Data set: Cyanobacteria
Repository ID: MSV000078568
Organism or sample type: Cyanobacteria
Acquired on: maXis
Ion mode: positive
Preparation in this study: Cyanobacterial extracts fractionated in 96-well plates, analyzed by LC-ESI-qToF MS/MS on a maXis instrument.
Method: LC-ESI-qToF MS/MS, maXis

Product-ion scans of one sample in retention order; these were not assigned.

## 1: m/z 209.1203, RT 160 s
65.925 536
91.050 515
116.972 515
121.101 999
134.938 684
149.034 557
150.039 599
151.073 894
151.113 547
155.977 557
163.109 610
181.105 684
191.103 894
199.976 578

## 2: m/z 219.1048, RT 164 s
115.078 278
123.080 299
134.091 309
149.029 330
152.017 268
167.067 443
177.098 278
179.950 268
183.099 263
187.061 283
196.969 319
197.016 268
202.040 263
217.104 999

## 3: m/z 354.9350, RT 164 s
98.063 226
143.092 193
183.140 215
212.996 208
236.009 204
288.999 222
305.941 230
307.206 233
315.119 197
335.155 208
337.900 201
339.907 303
352.927 999
353.313 201

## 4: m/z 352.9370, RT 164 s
140.047 384
147.124 430
160.138 364
178.052 357
224.088 344
245.142 384
260.986 344
263.080 351
276.013 370
283.161 390
326.896 364
337.906 450
339.901 999
351.183 648

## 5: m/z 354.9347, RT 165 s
139.091 103
209.119 93
235.099 109
237.080 158
274.015 112
296.121 126
323.129 103
337.906 156
339.906 248
340.914 128
341.905 115
352.928 999
353.157 222
353.185 155

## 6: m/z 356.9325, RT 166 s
121.102 58
163.074 97
219.060 60
273.001 82
274.103 58
275.002 91
290.996 66
301.148 82
303.129 55
339.900 244
341.901 120
354.926 999
355.098 55
355.157 61

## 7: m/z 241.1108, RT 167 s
107.088 82
133.098 124
149.028 88
155.075 90
157.099 112
162.974 255
182.084 178
189.064 102
197.116 100
218.081 94
221.087 87
239.085 96
239.118 90
239.155 999

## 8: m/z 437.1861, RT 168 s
95.053 81
152.080 89
161.091 100
219.099 94
240.159 78
241.104 999
242.111 274
250.106 108
251.119 107
276.178 86
370.131 75
387.147 95
402.153 100
413.163 78

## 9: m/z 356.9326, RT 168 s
195.094 37
245.984 34
273.004 71
274.013 43
275.001 68
276.006 95
277.007 34
306.008 36
339.903 265
340.905 47
341.899 139
353.923 33
354.927 999
355.183 42

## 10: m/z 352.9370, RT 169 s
195.090 222
201.133 224
237.118 191
253.190 155
273.004 347
275.002 247
276.003 201
296.133 181
337.908 792
338.907 257
339.902 999
340.910 250
341.904 214
351.191 209

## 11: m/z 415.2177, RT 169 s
138.036 94
147.121 90
149.057 109
155.021 94
174.074 91
187.075 97
215.082 94
219.100 999
220.101 247
237.113 106
241.109 168
271.110 96
287.213 93
413.176 228

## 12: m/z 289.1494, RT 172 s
95.049 307
124.040 318
200.057 307
203.042 307
209.112 659
229.166 329
247.125 329
260.116 362
273.005 779
273.215 851
274.013 477
275.001 999
276.015 565
287.125 593

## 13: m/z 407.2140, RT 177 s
187.075 345
205.085 400
207.105 331
271.129 356
329.174 628
343.176 454
357.192 363
373.197 378
374.201 396
375.178 389
387.171 338
389.202 418
390.188 454
405.188 999

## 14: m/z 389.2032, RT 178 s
179.068 410
221.117 542
227.137 415
249.066 384
299.179 489
305.134 368
315.156 368
331.194 436
345.169 421
353.178 368
361.203 368
371.182 689
375.215 726
387.176 999

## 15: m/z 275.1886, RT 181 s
124.113 104
133.100 66
161.095 95
182.081 89
188.142 143
193.131 62
195.105 77
201.139 72
211.158 65
225.149 66
232.098 81
258.109 122
266.178 999
267.182 102

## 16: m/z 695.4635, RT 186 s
287.166 125
347.178 79
359.221 999
360.225 203
361.156 123
361.231 77
362.164 60
363.172 42
377.235 45
389.197 46
492.210 38
568.764 36
693.277 65
693.413 40

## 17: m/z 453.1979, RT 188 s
135.115 214
163.113 178
216.119 183
248.146 246
251.175 186
261.169 200
276.084 192
294.099 263
319.233 279
338.214 186
339.158 195
341.218 466
450.262 229
451.214 999

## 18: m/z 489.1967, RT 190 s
145.104 339
148.995 350
159.083 299
199.164 293
201.086 339
206.119 322
266.124 299
270.131 999
271.130 355
283.172 305
309.217 384
410.160 305
473.263 372
487.282 355

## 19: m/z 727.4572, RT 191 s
257.152 34
301.177 72
315.193 133
341.207 40
343.188 93
357.210 32
358.215 37
373.202 38
375.215 999
376.217 230
377.229 71

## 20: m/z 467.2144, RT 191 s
152.053 65
193.031 37
220.108 44
246.128 59
248.147 999
249.151 254
250.144 63
325.182 37
345.130 82
346.127 43
347.129 40
355.219 37
385.239 35
465.279 43

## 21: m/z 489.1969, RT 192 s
163.100 758
182.113 850
203.111 666
203.143 758
270.129 919
271.129 987
309.242 631
315.211 666
350.084 827
443.255 597
451.318 631
455.256 643
487.224 976
487.276 999

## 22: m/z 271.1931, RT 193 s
157.109 455
158.962 500
159.025 455
161.142 491
165.075 526
172.965 455
193.087 473
195.085 598
202.080 473
223.074 491
229.133 517
232.128 535
251.207 999
253.080 634

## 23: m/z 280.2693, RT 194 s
97.065 128
101.003 138
124.111 214
125.117 190
179.097 156
185.136 276
203.106 999
204.108 450
206.087 124
221.115 264
245.150 154
262.250 302
263.165 200
263.249 180

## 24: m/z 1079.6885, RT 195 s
217.085 72
219.116 94
263.157 69
287.172 72
336.186 69
375.214 999
376.217 391
377.230 111
403.226 76
540.287 109
725.428 75
727.433 369
728.440 178
729.458 138

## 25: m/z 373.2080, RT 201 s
191.070 250
245.111 357
269.149 257
286.147 253
315.154 466
327.161 287
328.159 247
333.205 276
343.154 223
355.188 386
357.211 353
358.115 300
371.185 999
371.235 283

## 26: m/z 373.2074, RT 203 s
119.085 241
131.085 183
151.043 229
191.067 391
234.118 194
268.145 190
269.146 227
286.150 396
287.153 208
305.152 194
315.198 412
327.154 236
355.188 187
371.180 999

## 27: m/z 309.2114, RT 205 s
121.098 279
125.096 357
131.093 240
147.081 477
147.117 307
167.068 325
167.116 244
175.107 304
189.128 247
217.162 251
273.183 321
291.200 395
307.186 999
307.268 268

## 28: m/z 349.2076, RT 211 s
91.057 536
131.085 800
133.105 427
155.085 614
179.113 530
183.114 451
193.126 584
195.114 596
215.109 578
297.178 445
313.178 999
315.191 524
331.189 560
347.183 933

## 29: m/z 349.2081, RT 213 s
143.084 306
155.084 363
161.098 338
168.083 359
171.122 383
177.123 367
191.107 342
201.122 326
225.142 411
229.130 351
237.162 318
297.189 359
313.180 395
347.183 999

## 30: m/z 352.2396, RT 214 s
91.055 365
95.086 365
129.078 358
130.075 420
135.116 372
144.047 413
154.084 413
160.085 413
166.073 510
191.140 413
199.115 530
306.235 393
324.205 930
350.197 999

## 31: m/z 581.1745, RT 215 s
125.101 938
192.012 954
202.131 863
207.119 848
243.094 757
247.171 803
249.153 999
274.086 908
284.130 908
302.153 818
330.223 893
389.060 803
401.048 787
425.194 893

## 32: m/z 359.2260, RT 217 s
133.096 146
165.087 93
177.137 99
186.029 104
207.100 278
228.114 102
275.114 93
281.128 99
281.170 999
282.178 174
283.171 97
297.102 93
299.198 154
357.205 285

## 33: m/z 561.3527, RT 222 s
165.082 83
176.080 67
217.083 105
229.081 130
230.071 102
232.113 104
259.144 77
275.203 74
281.174 241
301.195 81
303.154 999
304.162 197
305.169 70
509.116 70

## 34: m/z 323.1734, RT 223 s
151.008 337
151.157 303
155.058 303
155.111 326
211.098 595
223.170 382
239.130 376
253.070 382
267.265 337
277.209 550
277.230 348
303.189 303
321.127 348
321.241 999

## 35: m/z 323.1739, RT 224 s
131.086 480
159.085 824
161.131 472
223.164 615
239.125 999
245.114 472
253.054 839
260.129 448
277.215 879
278.221 488
283.204 456
284.040 679
293.095 456
321.240 687

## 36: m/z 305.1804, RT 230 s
93.077 118
143.112 116
147.077 252
147.121 116
177.053 104
185.106 112
187.146 110
204.110 999
245.116 504
247.166 126
267.167 122
303.190 180
303.234 186
303.676 106

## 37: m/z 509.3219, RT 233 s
100.111 351
149.107 330
153.048 319
165.065 335
248.150 524
266.218 319
323.143 999
372.672 335
419.230 340
422.728 340
465.209 886
493.325 556
495.260 340
507.285 410

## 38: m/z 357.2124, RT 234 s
117.070 999
155.090 570
169.104 698
173.007 634
202.130 634
239.066 666
245.156 795
273.993 612
277.205 612
292.088 634
300.150 666
341.232 645
354.932 881
355.195 752

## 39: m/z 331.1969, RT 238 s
103.058 508
135.081 672
149.137 434
153.110 426
159.115 729
159.964 426
167.067 500
177.100 434
191.105 475
195.095 467
211.150 598
253.142 909
314.180 467
315.191 999

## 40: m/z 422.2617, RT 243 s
145.099 97
166.087 235
185.137 96
211.095 102
235.134 148
237.168 141
304.252 82
306.133 999
307.135 179
349.219 86
404.245 142
419.227 118
419.253 107
420.237 142

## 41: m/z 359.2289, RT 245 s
105.039 362
119.088 286
129.071 302
147.122 281
169.100 313
170.001 264
187.034 264
193.115 264
217.147 281
219.140 281
309.095 270
316.105 319
317.178 264
357.197 999

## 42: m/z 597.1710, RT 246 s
172.816 294
197.192 278
210.148 392
251.169 268
260.126 309
285.143 263
286.180 263
287.028 299
312.179 479
327.176 304
390.183 381
422.295 335
439.205 999
574.143 268

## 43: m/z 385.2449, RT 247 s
124.124 550
138.947 522
153.093 889
157.096 513
203.099 504
221.135 669
223.065 504
255.192 522
290.103 504
301.096 605
325.218 999
326.213 522
352.240 495
383.232 816

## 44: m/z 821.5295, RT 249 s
220.097 106
222.101 156
306.131 790
307.131 228
309.213 113
407.191 94
420.227 111
422.252 999
423.259 141
424.254 107
425.289 192
444.244 100
773.385 98
818.317 100

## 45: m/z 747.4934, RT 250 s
121.100 74
137.096 56
163.082 79
269.112 58
320.096 62
325.211 139
369.036 58
385.234 999
386.245 200
387.238 89
422.256 77
461.251 58
571.162 60
747.482 62

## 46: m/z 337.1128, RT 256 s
65.059 602
171.123 640
190.135 615
207.151 871
229.134 653
253.203 615
268.033 615
309.196 743
315.179 615
315.881 704
317.163 602
318.177 678
327.200 653
335.215 999

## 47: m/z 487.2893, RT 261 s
118.041 565
157.082 728
167.069 576
239.106 641
246.140 576
265.206 565
273.187 576
274.143 793
304.089 619
335.825 999
374.189 597
374.213 576
414.656 717
485.156 912

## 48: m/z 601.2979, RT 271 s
173.135 437
203.036 362
210.150 999
239.059 370
289.083 444
297.142 370
299.134 370
312.183 355
373.010 355
474.057 547
488.676 429
502.214 355
515.184 355
518.273 585

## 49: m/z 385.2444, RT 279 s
211.161 84
229.097 78
235.137 153
242.055 80
256.076 74
265.155 78
279.187 77
291.191 77
292.202 90
307.194 82
309.205 999
310.203 268
325.173 96
325.216 77

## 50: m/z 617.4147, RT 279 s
159.036 113
210.151 118
216.112 164
217.107 142
223.060 172
257.110 109
278.104 295
279.091 109
309.202 580
313.176 202
329.166 118
331.184 999
332.187 222
417.206 373

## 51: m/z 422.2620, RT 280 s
134.057 125
154.086 142
164.070 314
166.083 480
177.121 172
228.119 405
250.107 999
251.109 165
252.117 137
283.100 393
307.155 160
385.236 167
419.214 127
420.203 140

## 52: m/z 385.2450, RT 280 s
119.082 70
121.065 130
144.102 112
153.132 84
235.130 229
239.094 93
274.096 73
291.199 104
309.204 999
310.204 184
325.215 157
351.248 75
369.985 73
383.178 85

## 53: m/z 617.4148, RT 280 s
165.052 142
223.060 129
235.131 147
257.114 344
278.097 284
309.204 428
310.204 138
313.176 156
331.185 999
332.193 293
333.198 153
334.203 133
350.159 133
417.196 156

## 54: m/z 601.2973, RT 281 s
201.133 124
210.145 133
267.073 131
283.081 154
291.170 143
292.197 154
313.176 999
314.125 136
314.183 187
323.143 138
354.159 185
409.181 124
501.229 459
580.932 133

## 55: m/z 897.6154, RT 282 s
239.096 698
257.106 610
258.113 149
275.115 619
307.160 717
313.169 192
325.169 603
331.184 198
343.180 578
439.235 188
507.294 313
508.302 176
611.383 999
612.388 363

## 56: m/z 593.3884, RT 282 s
121.064 45
194.127 56
235.130 339
236.134 36
291.193 44
309.204 999
310.205 211
325.165 38
343.185 35
344.182 30

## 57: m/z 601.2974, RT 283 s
240.085 71
291.189 72
309.198 106
310.207 127
311.213 73
312.218 170
313.176 999
314.095 89
314.180 178
316.282 81
331.190 105
501.233 131
502.242 107
529.244 88

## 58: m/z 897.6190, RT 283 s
239.096 489
257.105 794
275.118 636
307.158 721
325.168 726
326.177 198
331.189 226
343.176 452
439.238 168
507.294 501
575.364 205
611.385 999
612.391 303
613.390 196

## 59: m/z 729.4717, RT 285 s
235.129 299
309.206 680
310.202 81
324.200 138
383.220 527
384.223 292
401.225 109
441.236 84
441.285 81
441.314 85
443.241 999
444.238 339
445.253 141
461.250 91

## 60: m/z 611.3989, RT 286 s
209.087 155
211.070 211
229.075 153
239.100 941
257.107 999
307.158 616
308.161 215
309.203 234
324.654 176
325.172 728
326.170 240
343.179 470
411.208 157
467.318 159

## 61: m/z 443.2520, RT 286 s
111.039 104
181.067 151
183.072 126
219.101 122
245.120 115
249.114 104
269.201 126
359.307 124
381.210 122
383.217 999
384.226 246
401.229 166
425.239 109
441.285 162

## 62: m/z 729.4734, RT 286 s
235.134 193
309.206 954
310.206 328
323.200 140
324.201 59
383.221 482
384.215 107
401.234 53
443.243 999
444.244 234
445.241 161
446.241 55
461.255 83
462.251 50

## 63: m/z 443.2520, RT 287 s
155.105 148
157.089 89
195.071 87
239.098 105
251.200 114
269.205 105
323.196 104
383.219 999
384.227 200
385.234 122
401.231 145
425.249 144
441.267 81
441.321 93

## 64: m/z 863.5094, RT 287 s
154.104 85
322.136 86
383.218 699
384.227 221
400.224 91
441.300 122
443.241 999
444.244 347
445.249 146
456.245 79
461.264 176
466.277 85
575.345 82
595.221 76

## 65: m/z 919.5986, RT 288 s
313.171 418
325.163 337
331.192 586
345.145 342
347.142 440
433.167 342
469.326 386
470.310 364
501.255 722
633.363 999
634.378 331
639.378 640
678.974 386
790.021 423

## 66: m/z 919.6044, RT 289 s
240.071 303
257.110 392
309.203 294
313.172 369
331.176 318
433.191 299
477.148 303
504.284 285
529.268 471
633.364 999
634.357 588
635.376 756
639.386 439
790.002 388

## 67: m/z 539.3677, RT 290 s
126.026 218
155.064 366
189.170 243
211.093 243
251.195 201
252.214 234
323.132 201
325.159 999
326.161 210
335.264 218
409.217 214
421.334 214
498.497 329
537.408 296

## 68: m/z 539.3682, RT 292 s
121.095 219
149.092 211
157.071 211
167.144 434
193.072 325
211.100 476
220.145 219
315.164 219
323.151 215
325.161 999
326.169 388
355.103 211
510.001 249
537.404 282

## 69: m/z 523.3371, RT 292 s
149.141 161
165.041 155
169.053 158
187.154 197
193.084 170
197.063 161
251.195 152
273.076 155
323.149 752
349.345 155
367.296 203
383.220 176
443.238 999
462.252 221

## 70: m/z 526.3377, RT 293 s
56.985 242
153.052 242
173.054 264
264.139 229
323.141 527
324.148 623
340.119 251
361.255 238
372.127 255
390.248 502
391.235 251
410.137 229
523.317 999
524.331 579

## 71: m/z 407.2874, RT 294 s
99.082 292
143.078 271
193.078 420
217.083 379
229.078 999
295.176 292
307.225 277
313.184 430
331.183 359
333.143 302
333.197 436
337.079 297
404.256 415
405.253 446

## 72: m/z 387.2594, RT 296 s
143.045 76
149.096 139
167.024 79
179.176 79
199.031 80
207.101 552
304.199 75
309.202 999
310.206 162
311.203 100
313.165 87
341.260 82
384.275 99
385.228 194

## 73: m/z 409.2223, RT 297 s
129.019 80
134.097 104
207.099 84
217.080 72
229.076 90
247.085 130
257.045 103
307.161 76
309.147 76
333.210 156
343.179 86
378.204 74
407.189 75
407.277 999

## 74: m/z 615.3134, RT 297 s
207.097 398
211.060 227
223.059 230
229.083 728
309.200 271
313.170 314
325.169 333
331.185 999
333.199 790
368.176 529
481.184 591
516.250 236
613.255 286
613.363 261

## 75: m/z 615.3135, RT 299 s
207.101 264
229.078 426
309.204 825
313.151 556
331.182 915
332.192 279
333.199 367
368.179 999
369.176 396
370.181 277
481.184 690
482.197 299
515.244 507
516.251 321

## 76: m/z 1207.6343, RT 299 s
615.297 999
616.299 453
617.300 142
618.302 38

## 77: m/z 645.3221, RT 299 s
202.083 115
207.103 146
211.159 93
220.068 88
291.208 91
311.166 169
312.166 118
357.150 165
357.202 320
358.213 100
531.244 383
532.242 187
533.270 155
645.313 999

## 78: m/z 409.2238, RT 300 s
120.080 162
134.097 551
137.098 58
151.013 66
165.927 55
182.126 59
220.138 187
229.075 135
248.131 74
332.139 59
332.186 70
333.201 105
407.276 999
407.331 70

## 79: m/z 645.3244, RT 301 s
219.057 147
309.199 190
311.165 256
339.191 174
340.123 180
357.153 180
357.209 444
358.207 153
359.209 178
440.190 234
441.183 139
531.234 999
532.241 361
559.232 194

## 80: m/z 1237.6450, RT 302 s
615.296 999
616.301 472
617.298 158
645.309 724
646.310 292
647.305 93

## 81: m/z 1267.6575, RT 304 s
645.309 999
646.310 387
647.315 148

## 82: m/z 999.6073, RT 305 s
215.039 46
368.181 50
548.225 40
563.274 35
614.026 51
615.296 999
616.302 431
617.300 106
618.305 42
645.302 151
646.314 50
647.305 34
679.292 39
828.334 35

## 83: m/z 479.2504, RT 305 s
117.077 104
122.100 122
125.033 92
138.034 93
146.112 100
189.122 92
199.046 93
246.912 97
248.147 999
249.153 338
325.137 117
415.186 107
433.202 287
434.201 158

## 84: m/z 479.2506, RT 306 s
134.098 81
138.043 78
165.162 80
179.142 81
218.117 112
241.132 83
248.146 999
249.148 245
250.152 152
274.103 80
301.220 84
430.247 89
433.196 146
434.192 115

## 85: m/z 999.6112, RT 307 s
193.085 41
271.219 34
283.088 35
615.296 999
615.388 45
616.300 346
617.300 163
618.286 76
645.305 57
646.307 33
649.308 31
752.490 31

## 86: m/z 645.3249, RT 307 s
202.084 60
219.053 93
298.143 111
325.101 72
339.116 118
370.159 88
425.158 128
439.174 128
440.181 322
441.188 96
531.241 999
532.239 429
533.235 176
559.235 217

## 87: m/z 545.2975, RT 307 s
123.043 363
190.084 711
195.094 371
230.905 363
257.131 393
276.118 378
279.136 999
316.133 378
343.193 409
375.207 446
395.188 393
445.221 492
524.237 371
537.733 356

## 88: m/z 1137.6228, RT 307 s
371.145 39
407.299 37
418.184 40
519.180 40
545.281 999
545.363 44
546.288 380
547.291 77
548.282 43
615.296 296
616.306 171
617.293 51
618.287 55
645.309 84

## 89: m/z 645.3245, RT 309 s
202.081 93
219.056 86
298.139 74
339.114 78
370.155 173
425.160 133
439.175 70
440.185 198
441.191 89
531.239 999
532.243 365
533.240 97
559.232 132
560.236 116

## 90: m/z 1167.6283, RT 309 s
539.343 31
544.425 32
545.283 999
545.544 31
546.284 333
547.289 78
645.307 253
646.311 118
646.379 41
647.306 31
648.299 31

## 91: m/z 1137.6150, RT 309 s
279.145 46
545.283 999
546.288 325
547.287 93
548.301 54
548.815 45
599.135 49
615.295 430
616.298 132
617.302 111
617.441 45
645.306 114
646.286 73
647.316 53
